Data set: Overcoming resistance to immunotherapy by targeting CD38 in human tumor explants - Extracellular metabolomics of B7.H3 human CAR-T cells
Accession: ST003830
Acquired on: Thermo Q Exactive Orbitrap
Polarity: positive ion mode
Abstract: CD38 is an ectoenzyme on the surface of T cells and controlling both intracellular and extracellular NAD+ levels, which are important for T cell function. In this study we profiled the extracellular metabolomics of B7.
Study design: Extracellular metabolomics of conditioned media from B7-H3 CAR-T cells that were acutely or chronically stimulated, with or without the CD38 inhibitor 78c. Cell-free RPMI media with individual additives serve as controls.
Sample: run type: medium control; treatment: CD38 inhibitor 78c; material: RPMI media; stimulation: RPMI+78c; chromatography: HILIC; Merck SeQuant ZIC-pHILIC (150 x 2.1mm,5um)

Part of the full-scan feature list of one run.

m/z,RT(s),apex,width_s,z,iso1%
282.118,515,5.0e7,9,1,11
264.108,515,2.6e7,9,-,-
246.097,515,3.8e6,10,1,9
104.107,517,1.8e7,5,-,-
162.076,517,1.6e7,21,1,7
180.087,517,1.1e7,21,-,-
342.120,517,9.2e6,7,1,12
203.053,517,6.5e6,7,1,6
391.102,518,6.5e6,7,1,16
205.118,518,5.7e6,10,1,11
187.108,518,4.1e6,11,1,11
386.146,519,2.7e7,11,1,13
219.098,519,1.4e7,14,1,8
302.071,519,9.4e6,10,1,6
319.077,519,9.2e6,11,1,15
385.150,519,6.9e6,10,-,-
202.035,521,1.2e7,11,1,8
276.108,522,4.4e6,13,1,13
294.118,523,1.3e7,13,1,13
158.118,527,3.7e6,14,1,9
198.097,528,1.2e7,14,1,7
122.071,528,1.0e7,6,-,-
264.054,528,4.2e6,11,-,-
90.055,529,7.9e6,5,-,-
340.047,529,4.2e6,21,-,-
497.060,529,3.9e6,19,-,-
713.067,530,1.8e7,19,1,11
711.070,530,1.5e7,21,1,10
717.061,530,8.2e6,21,1,10
292.156,530,7.1e6,17,1,13
444.057,530,5.6e6,16,-,-
446.054,530,5.2e6,17,-,-
338.050,530,5.1e6,21,-,-
499.057,530,5.1e6,19,-,-
501.055,530,4.9e6,18,-,-
104.107,531,1.1e9,9,1,6
120.066,531,1.7e8,11,1,4
102.055,531,2.7e7,10,1,5
114.055,531,1.3e7,6,-,-
125.076,531,7.2e6,11,-,-
132.081,531,3.6e6,13,-,-
156.077,533,9.4e8,16,1,7
110.071,533,1.6e8,14,1,6
165.088,533,8.5e7,18,-,-
74.060,533,1.5e7,10,-,-
133.074,533,1.0e7,5,-,-
709.073,533,9.2e6,19,-,-
105.104,533,3.9e6,11,-,-
157.074,534,1.1e7,15,1,7
104.111,534,7.3e6,13,-,-
132.060,534,6.8e6,7,-,-
139.098,535,4.0e6,10,-,-
164.085,535,3.9e6,16,-,-
132.066,536,1.3e9,11,1,6
132.076,536,1.0e9,11,1,0
258.110,536,1.8e8,10,1,8
265.112,536,8.3e7,14,1,11
133.080,536,4.9e7,11,1,2
86.060,536,4.8e7,11,1,4
122.071,536,2.6e7,9,1,6
114.055,536,2.1e7,10,1,8
441.163,536,1.9e7,14,1,23
118.079,536,1.6e7,13,-,-
144.048,536,1.2e7,14,-,-
178.059,536,1.0e7,10,1,8
133.074,536,1.0e7,7,-,-
156.082,536,3.6e6,16,-,-
114.066,537,9.8e6,13,1,7
111.055,537,5.1e6,15,-,-
83.060,539,4.7e6,23,-,-
156.072,539,4.7e6,8,-,-
129.066,542,9.7e7,10,1,5
90.055,542,4.9e7,13,1,4
164.092,542,8.1e6,14,-,-
144.066,542,4.9e6,36,-,-
217.130,543,1.5e7,10,1,10
94.062,543,4.3e6,9,-,-
309.129,544,6.8e7,11,1,12
291.119,544,7.5e6,11,1,14
273.108,544,3.6e6,11,-,-
176.092,545,4.3e7,11,1,7
407.076,545,7.1e6,14,1,16
297.057,547,5.0e7,9,1,9
203.053,547,2.4e7,8,1,6
132.102,547,9.1e6,9,-,-
195.106,547,3.6e6,13,1,12
391.102,549,4.1e7,11,1,13
386.146,549,2.4e7,15,1,13
390.106,549,9.5e6,11,-,-
385.150,549,6.0e6,16,-,-
307.026,549,5.9e6,9,-,-
229.118,552,4.3e7,10,1,11
146.093,552,3.9e7,9,1,5
249.108,552,8.3e6,30,1,10
169.058,553,4.3e7,15,1,6
151.048,553,5.6e6,14,-,-
84.044,554,5.1e7,3,-,-
185.032,554,3.7e6,14,-,-
147.070,556,7.7e6,11,-,-
177.123,557,3.7e6,14,-,-
147.077,559,1.6e9,15,1,6
130.050,559,1.4e9,15,1,5
84.044,559,7.7e7,15,1,6
171.077,559,2.8e7,17,1,9
148.074,559,1.3e7,14,1,4
101.071,560,2.3e7,15,-,-
146.081,560,8.0e6,19,-,-
131.047,560,5.1e6,14,-,-
130.045,561,8.7e6,15,-,-
190.119,561,3.6e6,14,-,-
147.081,562,6.7e6,15,-,-
147.084,562,5.1e6,14,-,-
130.057,562,4.5e6,11,-,-
87.055,564,5.4e6,3,-,-
128.071,565,5.1e6,141,-,-
126.022,566,4.5e6,13,-,-
250.092,567,4.7e6,14,-,-
131.053,568,2.5e7,6,-,-
87.055,568,1.3e7,9,1,4
268.103,568,5.6e6,13,1,9
133.061,569,1.8e8,10,1,4
116.034,569,1.1e7,10,1,5
454.110,569,3.7e6,14,1,20
155.043,570,1.2e7,10,1,4
423.111,570,8.6e6,11,1,16
104.107,572,1.0e7,21,-,-
90.055,572,5.1e6,11,-,-
263.087,574,4.2e6,10,1,8
227.114,577,4.6e7,14,1,10
203.114,577,3.9e7,12,1,8
104.071,577,3.7e6,73,1,6
132.066,578,5.3e6,17,-,-
162.076,582,6.7e7,13,1,7
132.102,582,1.8e7,70,1,7
144.066,582,1.3e7,14,1,8
180.087,582,8.7e6,13,1,8
118.086,582,6.6e6,129,-,-
114.091,582,4.6e6,51,1,8
156.077,583,9.1e7,22,1,7
110.071,583,1.3e7,24,1,7
165.088,583,7.8e6,14,-,-
118.061,584,1.4e7,7,1,3
76.039,584,8.3e6,10,-,-
106.050,585,1.0e8,10,1,3
175.071,585,7.9e6,10,1,8
88.039,585,6.8e6,9,1,4
125.071,585,4.7e6,23,-,-
305.145,585,4.1e6,15,1,11
83.060,585,3.7e6,7,-,-
212.095,587,5.4e7,40,1,8
247.140,588,1.4e7,13,1,10
242.077,589,7.6e7,10,1,9
291.119,589,5.8e6,13,1,15
164.074,590,6.6e6,12,1,7
136.064,592,4.8e6,12,-,-
148.061,593,3.9e8,12,1,0
149.064,593,2.3e7,12,1,2
84.044,593,2.1e7,10,1,6
102.055,593,1.8e7,12,1,5
154.074,593,1.6e7,12,-,-
104.107,593,1.2e7,16,-,-
184.073,593,1.0e7,13,1,6
176.103,595,1.1e8,13,1,6
159.077,595,9.6e7,13,1,7
198.085,595,9.8e6,9,1,7
113.071,595,6.8e6,13,1,5
134.045,598,1.1e7,3,-,-
220.082,603,9.9e6,14,1,9
144.066,603,5.5e6,12,-,-
110.071,603,5.0e6,24,-,-
134.045,604,6.6e7,7,1,5
88.039,604,1.0e7,10,1,3
199.044,604,9.0e6,9,1,4
116.034,604,4.9e6,9,1,5
277.151,610,2.2e7,12,1,12
273.119,611,3.9e6,20,-,-
310.113,613,8.9e6,13,1,13
120.066,617,8.1e6,25,1,5
309.129,617,5.3e6,5,-,-
132.077,617,3.8e6,5,-,-
166.071,618,2.5e8,21,1,6
276.119,619,2.9e7,13,1,11
309.129,622,6.4e6,5,-,-
364.122,622,5.2e6,9,1,13
205.082,622,4.2e6,10,1,8
176.067,625,4.6e6,9,1,6
130.050,628,3.1e7,20,-,-
342.139,628,7.8e6,10,1,13
309.129,628,6.6e6,15,1,13
132.077,628,4.6e6,5,-,-
263.013,633,2.4e7,9,1,6
230.066,633,1.2e7,16,1,10
291.640,633,1.0e7,71,2,19
155.082,633,6.4e6,14,1,7
171.113,633,4.8e6,76,-,-
235.092,633,3.7e6,10,-,-
114.091,633,3.7e6,22,-,-
278.987,633,3.6e6,8,1,7
241.031,636,3.6e8,9,1,6
337.172,636,1.3e7,8,1,13
249.045,636,7.3e6,9,-,-
260.076,641,6.3e6,10,1,10
314.108,645,4.8e6,14,1,11
218.125,645,4.0e6,15,1,8
416.861,647,7.6e6,10,1,5
128.034,648,1.7e7,10,1,6
172.024,650,4.5e6,12,1,6
212.095,656,3.5e7,28,1,8
247.140,656,4.6e6,12,1,9
347.072,656,3.8e6,12,1,12
319.161,665,1.4e7,14,1,15
337.172,666,7.8e8,14,1,13
441.145,666,1.0e7,13,1,20
335.156,666,5.6e6,15,1,13
175.144,673,2.7e7,13,1,8
132.102,674,8.8e6,48,1,7
130.050,675,6.4e6,22,-,-
203.150,679,8.0e7,16,1,8
233.124,680,2.6e7,12,1,9
430.099,689,5.9e6,12,1,12
156.077,690,5.8e6,57,-,-
130.098,690,3.6e6,32,1,6
277.103,692,6.7e6,9,1,12
177.087,693,8.5e6,20,-,-
442.147,695,7.1e6,12,1,20
370.074,695,5.2e6,11,1,13
304.162,698,5.4e6,12,1,11
205.155,703,6.4e6,14,1,10
309.166,706,2.2e7,26,1,13
189.160,728,1.1e7,15,1,10
133.097,747,5.8e7,6,-,-
116.071,751,6.9e7,16,1,6
133.097,751,6.6e7,11,1,0
115.087,751,2.0e7,9,1,5
134.101,751,3.8e6,15,1,2
101.071,753,3.9e6,7,-,-
161.129,768,2.4e7,15,1,8
101.071,769,1.1e7,15,1,4
177.087,794,1.6e7,19,1,7
132.102,794,6.2e6,56,1,6
156.077,794,4.1e6,75,1,7
262.140,803,5.7e6,26,-,-
118.086,807,3.6e6,107,-,-
212.095,809,1.9e7,29,1,7
358.201,809,4.0e6,17,1,17
147.113,811,3.2e8,19,1,0
130.086,811,1.8e8,19,1,6
148.116,811,2.2e7,19,1,2
84.081,811,1.1e7,17,1,8
129.102,811,9.1e6,17,1,6
155.127,815,1.3e7,17,-,-
137.104,815,6.9e6,17,-,-
132.102,820,4.1e6,6,-,-
116.071,840,1.2e7,13,-,-
523.343,840,5.3e6,20,-,-
175.119,841,1.7e9,13,-,-
349.231,844,3.5e7,21,1,13
219.109,844,8.1e6,18,1,8
175.119,846,2.3e9,7,1,6
176.116,846,3.0e7,24,1,6
130.098,846,2.4e7,24,-,-
158.093,846,2.0e7,24,1,6
185.127,846,2.0e7,22,-,-
116.071,846,1.6e7,12,1,5
127.098,846,1.1e7,16,-,-
197.101,846,7.1e6,33,1,9
70.065,846,5.4e6,21,-,-
112.087,846,4.6e6,20,-,-
157.109,846,3.7e6,20,1,11
83.060,846,3.6e6,10,-,-
371.212,848,5.7e6,29,-,-
386.207,853,4.0e6,32,1,16
118.086,858,3.6e6,7,-,-
132.102,866,4.5e6,5,-,-
189.135,871,3.0e7,19,1,8
147.077,886,3.8e6,20,1,6
175.119,899,9.8e7,6,-,-
156.077,916,4.2e6,168,1,7
118.086,917,5.6e6,187,-,-
171.113,934,3.6e6,162,-,-
175.119,983,2.8e7,57,-,-
132.102,983,8.0e6,168,-,-
165.087,1043,3.6e7,21,1,6
128.948,1050,3.6e6,7,-,-
318.900,1051,2.1e7,6,-,-
486.865,1051,9.1e6,6,-,-
296.918,1051,8.1e6,7,-,-
530.829,1051,7.2e6,6,-,-
636.793,1051,5.0e6,6,-,-
380.900,1051,4.2e6,6,-,-
128.959,1051,4.2e6,7,-,-
128.956,1051,3.8e6,9,-,-
526.884,1058,6.4e6,25,1,9
380.900,1058,5.9e6,16,1,6
128.954,1059,7.3e8,29,1,1
234.918,1059,2.3e8,26,-,-
274.910,1059,2.2e8,26,1,2
168.946,1059,7.9e7,26,1,1
208.939,1059,1.8e7,25,-,-
340.882,1060,1.4e8,17,1,4
380.874,1060,8.9e7,17,1,4
446.846,1060,6.4e7,17,1,5
486.839,1060,3.6e7,17,1,5
314.903,1060,1.1e7,24,1,5
804.758,1060,5.4e6,16,1,12
698.766,1060,3.8e6,16,-,-
552.811,1061,3.2e7,17,1,8
358.893,1061,1.2e7,24,1,4
782.775,1061,6.1e6,20,1,12
398.885,1061,3.8e6,26,-,-
318.900,1062,2.8e7,25,1,4
508.847,1062,1.6e7,16,1,6
570.847,1062,1.5e7,10,1,8
486.865,1062,1.5e7,16,-,-
654.830,1062,1.1e7,16,1,11
296.918,1062,1.0e7,25,-,-
632.847,1062,8.7e6,10,1,9
716.830,1062,8.2e6,16,1,11
738.812,1062,7.8e6,16,-,-
906.777,1062,5.7e6,20,1,11
128.949,1062,5.6e6,26,-,-
884.794,1062,5.0e6,10,1,11
760.793,1062,4.5e6,20,1,16
212.936,1062,3.8e6,29,-,-
424.864,1063,3.0e7,16,1,5
402.882,1063,2.8e7,16,-,-
530.829,1063,1.4e7,16,1,7
592.829,1063,1.3e7,16,1,8
252.928,1063,1.3e7,25,1,3
636.793,1063,1.2e7,16,1,7
592.803,1063,1.1e7,17,1,6
676.811,1063,1.1e7,16,1,11
614.811,1063,1.1e7,22,1,8
658.775,1063,1.1e7,16,1,8
698.793,1063,1.0e7,16,1,8
464.883,1063,1.0e7,23,-,-
548.866,1063,8.2e6,16,-,-
800.812,1063,7.1e6,10,-,-
420.867,1063,7.0e6,16,1,5
822.794,1063,6.7e6,20,1,12
720.775,1063,6.5e6,16,-,-
128.958,1063,6.0e6,19,-,-
235.921,1063,5.5e6,25,-,-
764.738,1063,4.7e6,18,1,11
242.284,1063,3.7e6,16,1,21
354.895,1063,3.6e6,16,-,-
105.042,1066,9.9e6,5,-,-
128.960,1070,4.7e6,9,-,-
128.959,1075,5.3e6,11,-,-
128.950,1075,4.0e6,15,-,-
396.849,1082,1.1e7,10,1,4
502.813,1082,3.6e6,10,-,-
356.856,1083,1.7e7,10,1,4
462.821,1083,6.8e6,10,1,7
334.874,1083,4.7e6,10,1,6
250.892,1084,4.1e7,12,1,3
290.884,1084,3.2e7,10,1,3
144.928,1085,1.3e8,12,1,1
266.866,1085,1.8e7,10,1,2
184.920,1085,1.6e7,14,1,1
306.858,1085,1.3e7,9,1,3
372.830,1085,8.5e6,9,1,3
412.823,1085,6.0e6,10,1,5
478.795,1085,4.1e6,10,1,6
322.832,1089,5.1e6,15,-,-
78.956,1090,9.1e6,6,-,-
200.894,1090,6.6e6,9,-,-
94.930,1090,5.9e6,5,-,-
160.901,1096,4.5e7,6,1,1
176.875,1096,1.2e7,11,1,1
94.930,1096,6.3e6,11,-,-
282.840,1096,6.1e6,8,1,3
146.926,1096,4.3e6,7,-,-
118.086,1122,6.3e6,19,1,6
128.954,1137,1.3e7,6,-,-
175.119,1147,8.1e6,30,-,-
186.222,1158,4.7e6,74,-,-
175.119,1160,8.3e6,22,-,-
128.954,1176,4.7e6,32,-,-
175.119,1190,8.6e6,23,1,7
